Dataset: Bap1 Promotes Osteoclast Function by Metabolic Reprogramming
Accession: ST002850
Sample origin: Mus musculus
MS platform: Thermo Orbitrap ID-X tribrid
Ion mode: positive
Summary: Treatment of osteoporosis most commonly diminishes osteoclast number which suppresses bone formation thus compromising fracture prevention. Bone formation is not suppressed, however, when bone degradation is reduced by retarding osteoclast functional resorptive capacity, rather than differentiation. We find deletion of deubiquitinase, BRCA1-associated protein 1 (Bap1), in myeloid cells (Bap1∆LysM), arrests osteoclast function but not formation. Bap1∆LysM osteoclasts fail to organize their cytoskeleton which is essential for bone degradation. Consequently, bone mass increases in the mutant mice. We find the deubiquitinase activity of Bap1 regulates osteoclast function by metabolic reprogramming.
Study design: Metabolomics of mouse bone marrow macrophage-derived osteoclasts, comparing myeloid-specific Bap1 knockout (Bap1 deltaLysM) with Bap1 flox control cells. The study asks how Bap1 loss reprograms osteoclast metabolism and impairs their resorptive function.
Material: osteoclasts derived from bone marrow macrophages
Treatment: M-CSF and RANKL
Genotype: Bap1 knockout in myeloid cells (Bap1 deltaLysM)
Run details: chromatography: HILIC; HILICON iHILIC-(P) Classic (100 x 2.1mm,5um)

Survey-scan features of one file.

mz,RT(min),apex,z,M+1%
428.373,1.28,5.0e5,-,-
203.139,1.28,4.6e5,-,-
283.075,1.28,3.3e5,-,-
550.387,1.28,3.2e5,-,-
538.387,1.28,3.1e5,-,-
378.322,1.28,3.1e5,-,-
552.402,1.28,2.8e5,-,-
524.371,1.30,2.1e7,1,27
522.356,1.30,7.2e6,1,28
400.342,1.30,3.4e6,1,26
544.340,1.30,2.4e6,1,30
256.175,1.30,2.3e6,-,-
240.152,1.30,1.3e6,-,-
480.345,1.30,8.3e5,-,-
568.340,1.30,7.9e5,1,25
230.248,1.30,7.4e5,-,-
398.327,1.30,5.7e5,-,-
546.355,1.30,4.5e5,1,24
542.325,1.30,2.4e5,-,-
496.340,1.33,3.1e7,1,27
510.356,1.33,1.4e6,1,32
271.075,1.33,9.5e5,-,-
372.311,1.33,9.5e5,-,-
520.340,1.33,7.7e5,1,29
508.376,1.33,7.6e5,1,25
133.086,1.33,6.4e5,-,-
100.076,1.33,5.8e5,-,-
301.285,1.33,5.1e5,-,-
508.340,1.33,3.8e5,-,-
510.392,1.33,3.6e5,-,-
177.112,1.33,2.8e5,-,-
330.337,1.33,2.0e5,-,-
195.123,1.36,2.5e7,1,8
494.324,1.36,1.7e6,1,26
482.361,1.36,7.6e5,-,-
212.149,1.36,6.2e5,-,-
280.129,1.36,2.5e5,-,-
114.091,1.36,2.1e5,-,-
362.326,1.39,3.6e7,1,20
406.353,1.39,7.4e6,1,24
468.308,1.39,1.6e6,1,25
450.379,1.39,1.6e6,1,26
302.305,1.39,8.2e5,1,16
494.405,1.39,4.4e5,-,-
138.091,1.39,3.1e5,-,-
343.295,1.39,2.4e5,-,-
318.300,1.42,1.6e8,1,19
319.299,1.42,8.5e5,-,-
344.297,1.42,4.1e5,-,-
79.575,1.42,3.3e5,-,-
274.176,1.42,3.0e5,-,-
288.290,1.42,2.8e5,-,-
79.575,1.42,2.7e5,-,-
151.097,1.45,4.8e6,1,7
274.283,1.45,1.1e6,-,-
173.478,1.45,8.4e5,-,-
89.060,1.45,6.4e5,-,-
256.264,1.45,3.5e5,-,-
68.568,1.45,2.7e5,-,-
68.569,1.45,2.6e5,-,-
274.274,1.47,1.5e8,1,17
220.118,1.47,3.3e6,-,-
212.095,1.47,5.3e5,-,-
290.269,1.47,4.3e5,-,-
275.270,1.47,3.9e5,-,-
300.290,1.47,2.8e5,-,-
246.206,1.47,2.0e5,-,-
282.279,1.47,1.9e5,-,-
202.180,1.47,1.8e5,-,-
353.117,1.50,1.4e6,1,17
124.087,1.50,2.8e5,-,-
171.113,1.53,1.9e5,-,-
168.066,1.56,1.1e6,-,-
150.055,1.56,8.0e5,1,10
274.267,1.56,2.6e5,-,-
130.086,1.59,4.6e5,1,11
246.243,1.59,3.8e5,1,19
136.062,1.59,1.8e5,-,-
123.055,1.62,2.7e6,1,5
298.097,1.62,1.8e6,1,10
168.066,1.62,1.6e6,1,6
144.982,1.65,2.6e5,-,-
161.092,1.68,2.1e5,1,6
123.055,1.71,2.2e6,-,-
150.055,1.71,6.9e5,-,-
353.117,1.83,1.4e6,1,18
212.095,1.86,6.7e5,-,-
198.087,1.86,2.1e5,1,10
124.087,1.89,2.5e5,-,-
171.043,1.89,2.4e5,-,-
303.071,1.98,9.2e5,1,12
127.039,1.98,3.4e5,1,8
212.095,2.01,6.9e5,-,-
98.071,2.01,3.1e5,-,-
141.066,2.01,1.9e5,1,5
92.037,2.04,7.8e5,-,-
144.982,2.04,2.9e5,-,-
252.109,2.07,2.3e5,1,13
118.123,2.19,6.8e5,1,6
122.097,2.19,3.2e5,-,-
246.170,2.19,1.7e5,1,11
242.284,2.25,3.4e5,-,-
124.087,2.28,2.0e5,-,-
242.284,2.34,7.4e5,1,15
268.104,2.37,1.6e7,-,-
212.095,2.46,7.9e5,-,-
479.192,2.46,5.6e5,1,18
268.096,2.46,4.9e5,-,-
372.078,2.46,3.0e5,-,-
171.113,2.46,1.9e5,-,-
268.104,2.49,8.4e7,1,11
269.101,2.49,1.4e6,1,8
124.087,2.49,6.5e5,-,-
543.187,2.49,1.8e5,1,24
67.026,2.49,1.8e5,-,-
67.026,2.49,1.7e5,-,-
604.384,2.51,6.1e5,1,44
268.112,2.51,5.8e5,1,8
137.059,2.51,2.7e5,-,-
173.478,2.51,2.5e5,-,-
150.113,2.51,2.2e5,-,-
119.035,2.51,2.2e5,-,-
136.062,2.54,1.9e7,1,4
232.154,2.54,7.9e5,1,12
268.117,2.54,1.9e5,-,-
114.066,2.57,4.6e6,1,4
210.134,2.57,2.6e5,-,-
214.253,2.60,5.6e5,1,18
114.066,2.63,6.3e6,1,3
227.125,2.63,1.7e5,-,-
114.066,2.69,4.7e6,1,4
92.037,2.75,8.3e5,-,-
137.046,2.78,4.1e5,1,6
212.095,2.84,5.8e5,-,-
124.087,2.90,2.7e5,-,-
98.071,2.93,2.3e5,-,-
171.149,2.93,2.3e5,1,11
229.155,3.05,4.0e5,1,11
218.139,3.05,2.4e5,1,9
241.155,3.09,3.0e5,1,12
122.096,3.12,3.7e5,-,-
120.081,3.18,1.5e6,-,-
318.300,3.24,3.0e5,1,20
103.054,3.27,3.7e5,1,7
118.065,3.27,3.2e5,1,8
402.409,3.27,2.3e5,1,28
166.086,3.30,2.6e6,1,9
120.081,3.30,2.6e6,1,7
374.378,3.36,2.4e5,-,-
112.051,3.39,8.7e5,1,4
326.378,3.45,5.5e5,-,-
122.096,3.45,4.8e5,-,-
274.274,3.48,2.7e6,1,19
92.037,3.48,1.0e6,1,8
604.385,3.48,8.2e5,1,34
241.155,3.48,4.7e5,-,-
124.087,3.48,4.0e5,-,-
389.056,3.48,2.1e5,-,-
247.167,3.48,2.0e5,-,-
360.363,3.51,1.7e8,1,27
361.360,3.51,1.5e6,1,19
717.061,3.51,1.3e6,-,-
298.347,3.51,9.3e5,-,-
707.076,3.51,3.4e5,-,-
90.090,3.51,2.8e5,-,-
90.091,3.51,2.7e5,-,-
605.063,3.51,2.6e5,-,-
497.060,3.51,2.0e5,-,-
501.054,3.51,2.0e5,-,-
442.060,3.51,1.6e5,-,-
360.382,3.54,2.7e5,-,-
499.057,3.54,2.6e5,-,-
450.048,3.54,2.1e5,-,-
118.086,3.60,1.4e7,1,5
340.047,3.60,1.3e6,-,-
285.047,3.60,8.7e5,-,-
444.057,3.60,7.4e5,-,-
332.343,3.63,3.5e6,1,25
715.064,3.63,2.6e6,-,-
173.478,3.63,2.5e6,-,-
709.073,3.63,1.2e6,-,-
448.051,3.63,6.9e5,-,-
91.052,3.63,5.0e5,-,-
714.064,3.63,3.8e5,-,-
332.331,3.65,6.3e8,1,24
118.086,3.65,1.3e7,1,6
333.330,3.65,5.4e6,1,13
173.479,3.65,3.2e6,-,-
83.083,3.65,1.2e6,-,-
83.082,3.65,1.2e6,-,-
83.333,3.65,5.0e5,-,-
283.050,3.65,4.8e5,-,-
332.319,3.68,3.2e6,-,-
332.321,3.68,3.1e6,-,-
240.269,3.68,9.5e5,-,-
318.316,3.74,1.3e6,-,-
284.331,3.74,1.0e6,-,-
137.046,3.77,1.5e7,1,4
304.310,3.80,3.5e6,-,-
305.299,3.80,3.5e6,1,15
173.477,3.80,2.9e6,-,-
269.088,3.80,2.0e6,-,-
76.075,3.80,1.2e6,-,-
212.095,3.80,1.1e6,-,-
336.053,3.80,7.1e5,-,-
719.058,3.80,6.7e5,-,-
342.044,3.80,5.2e5,-,-
497.060,3.80,3.4e5,-,-
304.300,3.82,6.1e8,1,22
137.046,3.82,1.4e7,1,4
204.123,3.82,6.0e6,1,9
212.237,3.82,1.1e6,-,-
76.074,3.82,1.1e6,-,-
91.054,3.82,8.5e5,-,-
122.096,3.82,5.9e5,-,-
499.057,3.82,3.4e5,-,-
291.070,3.82,2.9e5,-,-
76.325,3.82,2.9e5,-,-
132.102,3.85,4.1e6,-,-
304.289,3.85,3.6e6,-,-
711.070,3.85,2.8e6,-,-
391.053,3.85,6.1e5,-,-
446.054,3.85,5.7e5,-,-
707.076,3.85,5.5e5,-,-
287.044,3.85,4.6e5,-,-
713.067,3.88,2.9e6,1,14
338.050,3.88,1.3e6,-,-
304.286,3.88,9.1e5,-,-
283.050,3.88,4.2e5,-,-
256.300,3.91,7.3e5,-,-
290.284,3.91,6.0e5,-,-
230.248,3.94,2.3e6,1,15
318.279,3.97,3.4e5,1,25
276.269,4.00,1.2e6,1,24
241.155,4.00,2.4e5,-,-
86.096,4.03,1.1e6,1,4
152.057,4.03,1.7e5,-,-
171.113,4.03,1.7e5,-,-
228.269,4.06,8.1e5,1,16
688.156,4.06,2.3e5,-,-
204.087,4.12,3.0e5,1,7
179.041,4.15,3.3e5,-,-
177.044,4.15,3.2e5,-,-
261.144,4.18,1.0e6,1,11
132.102,4.21,1.8e6,-,-
388.128,4.21,1.0e6,1,15
150.058,4.21,5.5e5,1,17
247.129,4.21,1.6e5,-,-
150.058,4.26,2.1e6,1,5
112.051,4.26,1.6e6,1,3
133.032,4.26,3.4e5,1,4
487.178,4.26,1.9e5,1,20
92.037,4.29,7.3e5,-,-
244.093,4.29,5.9e5,1,10
171.113,4.29,2.3e5,-,-
268.104,4.29,2.0e5,1,10
112.051,4.36,1.3e6,1,4
104.071,4.36,3.0e5,-,-
92.037,4.39,7.2e5,-,-
138.091,4.39,1.6e5,-,-
188.071,4.42,2.7e6,1,8
205.097,4.42,1.6e6,1,11
604.384,4.42,3.3e5,1,35
146.060,4.42,2.1e5,1,9
118.065,4.42,1.9e5,1,10
178.107,4.48,9.3e5,1,7
306.048,4.51,2.5e5,1,10
98.071,4.51,2.2e5,-,-
388.128,4.51,2.0e5,1,15
118.086,4.54,1.3e6,-,-
92.037,4.54,6.9e5,-,-
72.081,4.54,3.9e5,-,-
144.982,4.54,3.2e5,-,-
247.058,4.57,5.1e5,1,6
386.113,4.60,4.8e5,1,12
116.070,4.60,3.3e5,-,-
118.086,4.63,5.3e6,1,5
72.081,4.63,1.9e6,1,3
212.095,4.63,1.1e6,-,-
247.129,4.63,6.2e5,1,10
92.037,4.66,6.6e5,-,-
204.087,4.66,2.2e5,1,9
70.065,4.69,2.3e6,1,3
244.094,4.69,2.6e5,1,10
117.074,4.72,1.3e6,1,7
359.102,4.72,4.1e5,1,14
116.071,4.75,2.1e7,1,0
70.065,4.75,2.4e6,1,3
174.033,4.78,5.8e5,1,8
152.056,4.78,5.5e5,-,-
117.074,4.81,8.3e5,-,-
425.177,4.83,6.9e5,1,19
146.081,4.83,1.6e5,-,-
124.087,4.86,2.3e5,1,6
152.057,4.89,4.4e6,1,5
284.099,4.89,3.2e6,1,11
310.113,4.92,2.3e7,1,12
274.092,4.92,1.9e7,1,12
292.103,4.92,1.2e7,1,12
619.219,4.92,2.1e6,1,26
332.095,4.92,6.7e5,1,12
256.082,4.92,6.5e5,1,13
170.092,4.92,3.7e5,1,8
121.028,4.92,3.2e5,-,-
945.351,4.92,2.1e5,1,37
250.092,4.92,1.9e5,1,17
215.055,4.92,1.7e5,-,-
214.071,4.92,1.7e5,-,-
636.246,4.94,4.4e5,1,24
197.044,4.94,2.7e5,1,10
641.201,4.97,2.9e5,-,-
268.104,5.00,1.7e5,-,-
162.112,5.03,1.4e7,1,17
349.118,5.06,1.5e6,1,11
491.187,5.06,8.3e5,1,25
136.076,5.06,7.9e5,1,8
162.112,5.08,3.1e7,1,8
182.081,5.08,3.0e6,1,10
92.037,5.08,5.8e5,-,-
91.054,5.08,4.9e5,1,5
165.055,5.08,4.6e5,1,11
116.071,5.08,2.8e5,-,-
123.044,5.08,2.8e5,1,10
119.049,5.08,2.5e5,1,6
118.065,5.08,2.5e5,1,11
302.207,5.08,2.2e5,1,16
362.102,5.08,1.8e5,1,16
147.044,5.08,1.7e5,1,13
212.095,5.11,1.9e6,1,7
189.123,5.11,3.2e5,1,7
447.172,5.11,2.1e5,1,16
678.291,5.14,2.6e5,2,81
166.053,5.17,3.6e5,1,4
146.118,5.23,4.7e6,1,7
320.091,5.23,7.6e5,1,11
178.071,5.23,7.3e5,1,5
160.133,5.26,5.3e5,1,7
144.982,5.26,3.3e5,-,-
636.085,5.26,3.0e5,1,20
102.128,5.26,2.6e5,-,-
118.086,5.26,2.6e5,1,4
104.071,5.29,1.7e5,-,-
290.135,5.32,9.9e5,1,11
236.059,5.32,2.8e5,1,8
122.096,5.38,3.7e5,-,-
251.037,5.44,4.0e6,1,5
126.021,5.47,1.3e6,1,16
365.113,5.47,4.1e5,1,12
126.022,5.49,2.9e7,1,0
626.081,5.49,2.7e6,1,13
376.051,5.49,1.5e6,1,6
127.025,5.49,6.6e5,-,-
108.011,5.49,4.5e5,1,2
518.093,5.49,2.3e5,1,9
170.058,5.49,2.1e5,-,-
501.066,5.52,4.0e6,1,8
751.095,5.52,5.3e5,1,18
876.110,5.52,3.1e5,1,29
126.019,5.52,1.7e5,-,-
126.022,5.58,2.8e7,-,-
120.066,5.58,2.7e6,1,3
102.055,5.58,4.1e5,-,-
74.060,5.58,4.0e5,-,-
495.110,5.58,2.1e5,-,-
136.062,5.58,1.8e5,-,-
723.114,5.61,6.0e5,1,21
214.130,5.61,5.9e5,1,7
848.129,5.61,2.2e5,-,-
126.022,5.64,1.3e7,-,-
120.066,5.64,1.9e6,1,5
598.100,5.64,1.1e6,1,18
258.110,5.64,4.6e5,1,7
473.085,5.64,4.1e5,-,-
348.056,5.64,2.9e5,-,-
251.070,5.64,2.2e5,-,-
348.070,5.66,3.9e7,1,11
349.068,5.66,7.0e5,-,-
820.148,5.66,3.8e5,1,31
695.134,5.69,2.5e6,1,23
559.158,5.69,1.2e6,1,20
136.062,5.69,7.9e5,1,5
370.052,5.69,3.4e5,-,-
426.048,5.69,3.4e5,1,11
348.058,5.69,2.5e5,-,-
348.085,5.72,2.4e5,-,-
378.177,5.72,1.9e5,1,15
326.108,5.75,9.9e5,1,11
132.066,5.75,8.2e5,-,-
290.087,5.75,7.6e5,1,11
102.128,5.75,3.1e5,-,-
655.154,5.80,3.1e5,1,21
473.161,5.80,1.7e5,-,-
308.091,5.83,1.6e7,1,10
130.050,5.83,2.3e6,1,5
84.044,5.83,1.2e6,-,-
156.077,5.83,6.1e5,1,7
102.055,5.83,5.6e5,-,-
330.073,5.83,2.3e5,-,-
110.071,5.83,2.3e5,-,-
179.048,5.83,2.3e5,-,-
